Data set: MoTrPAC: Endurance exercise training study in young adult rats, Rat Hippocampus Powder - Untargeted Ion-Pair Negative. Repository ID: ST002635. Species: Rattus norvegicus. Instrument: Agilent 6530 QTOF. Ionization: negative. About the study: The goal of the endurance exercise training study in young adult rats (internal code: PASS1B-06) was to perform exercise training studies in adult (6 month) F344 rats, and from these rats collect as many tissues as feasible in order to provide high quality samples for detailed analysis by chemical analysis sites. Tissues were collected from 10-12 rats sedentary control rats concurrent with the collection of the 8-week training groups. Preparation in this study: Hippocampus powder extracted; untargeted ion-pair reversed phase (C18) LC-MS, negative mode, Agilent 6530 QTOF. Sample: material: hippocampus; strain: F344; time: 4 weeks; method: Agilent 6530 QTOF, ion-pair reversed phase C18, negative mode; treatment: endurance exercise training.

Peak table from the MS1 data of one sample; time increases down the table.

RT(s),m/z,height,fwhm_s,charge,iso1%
230,198.958,9.8e2,7,-,-
231,353.028,1.5e3,9,-,-
231,639.079,9.2e2,14,-,-
232,718.018,9.4e2,7,-,-
233,515.045,1.6e3,15,-,-
233,722.027,1.2e3,4,1,74
234,522.063,1.1e3,7,-,-
236,1079.941,1.3e3,24,1,65
238,216.854,1.9e3,9,-,-
239,199.852,1.6e3,6,-,-
240,130.944,1.0e3,15,-,-
241,1037.931,2.9e3,27,1,54
241,134.895,8.9e2,17,-,-
245,449.152,1.0e3,8,-,-
245,102.976,9.7e2,15,-,-
246,217.003,1.2e3,10,-,-
247,158.939,3.5e3,14,-,-
252,415.122,1.0e3,9,-,-
253,698.213,1.2e3,8,-,-
254,741.123,1.0e3,8,-,-
256,601.071,9.7e2,8,-,-
256,309.031,9.6e2,15,-,-
257,100.934,4.0e3,9,-,-
257,318.987,1.2e3,9,-,-
257,169.955,1.0e3,11,-,-
257,494.983,9.6e2,5,-,-
257,442.069,8.9e2,14,-,-
258,130.929,1.1e3,5,-,-
259,125.966,3.9e3,8,1,17
259,320.988,1.9e3,6,-,-
259,88.041,1.3e3,6,-,-
259,144.976,1.3e3,6,-,-
259,622.001,1.3e3,10,1,34
260,133.924,1.5e3,8,-,-
260,643.982,1.0e3,13,-,-
261,317.980,9.7e2,16,-,-
261,1053.030,9.1e2,16,-,-
262,113.926,9.4e2,10,-,-
264,165.005,8.9e2,10,-,-
266,498.172,1.1e3,11,-,-
267,1040.040,1.5e3,21,-,-
268,99.926,1.9e3,4,-,-
268,365.136,1.5e3,8,-,-
269,216.854,1.4e3,8,-,-
269,529.930,9.0e2,5,-,-
278,159.940,1.5e3,17,-,-
278,940.000,1.1e3,31,-,-
279,1079.942,1.6e3,68,-,-
279,634.982,1.2e3,8,-,-
280,130.945,2.3e3,17,-,-
280,509.122,1.5e3,7,-,-
280,351.134,1.3e3,7,-,-
280,1041.039,9.2e2,8,-,-
281,442.084,1.6e3,8,-,-
281,955.972,1.4e3,11,-,-
281,164.072,1.3e3,5,-,-
281,580.025,9.9e2,15,-,-
281,246.073,9.2e2,6,-,-
282,141.017,1.7e3,16,-,-
282,427.119,1.4e3,8,-,-
282,445.091,1.3e3,6,-,-
282,404.064,9.4e2,8,-,-
284,199.852,1.4e3,39,-,-
285,537.001,9.8e2,6,-,-
292,548.125,3.4e3,13,-,-
292,474.965,1.0e3,16,-,-
295,627.018,1.7e3,12,1,34
295,570.105,1.1e3,10,-,-
296,634.151,1.3e3,16,-,-
297,975.208,3.3e3,10,1,46
297,645.089,2.3e3,13,-,-
297,997.188,2.0e3,10,1,62
297,603.041,1.6e3,13,-,-
297,1013.156,1.1e3,7,-,-
297,657.944,1.0e3,23,1,54
297,585.070,9.9e2,13,-,-
297,601.042,9.9e2,15,-,-
298,569.103,3.7e3,11,-,-
298,660.052,1.5e3,15,-,-
298,703.000,8.9e2,13,-,-
299,118.925,1.4e3,14,-,-
304,234.977,1.3e3,14,-,-
304,529.924,1.2e3,43,-,-
311,199.851,1.1e3,11,-,-
312,1051.946,1.3e3,54,-,-
312,742.150,9.1e2,4,-,-
313,935.073,1.2e3,7,-,-
313,217.004,1.2e3,19,-,-
313,134.895,9.2e2,32,-,-
315,560.994,1.2e3,11,-,-
315,991.035,9.1e2,9,-,-
315,945.030,9.1e2,6,-,-
316,891.113,4.1e3,8,1,51
316,557.987,1.7e3,13,-,-
316,913.095,1.6e3,8,1,43
316,543.021,1.5e3,12,-,-
316,201.956,9.5e2,11,-,-
317,544.977,1.9e3,13,1,54
317,467.035,1.5e3,9,-,-
317,549.038,1.2e3,8,-,-
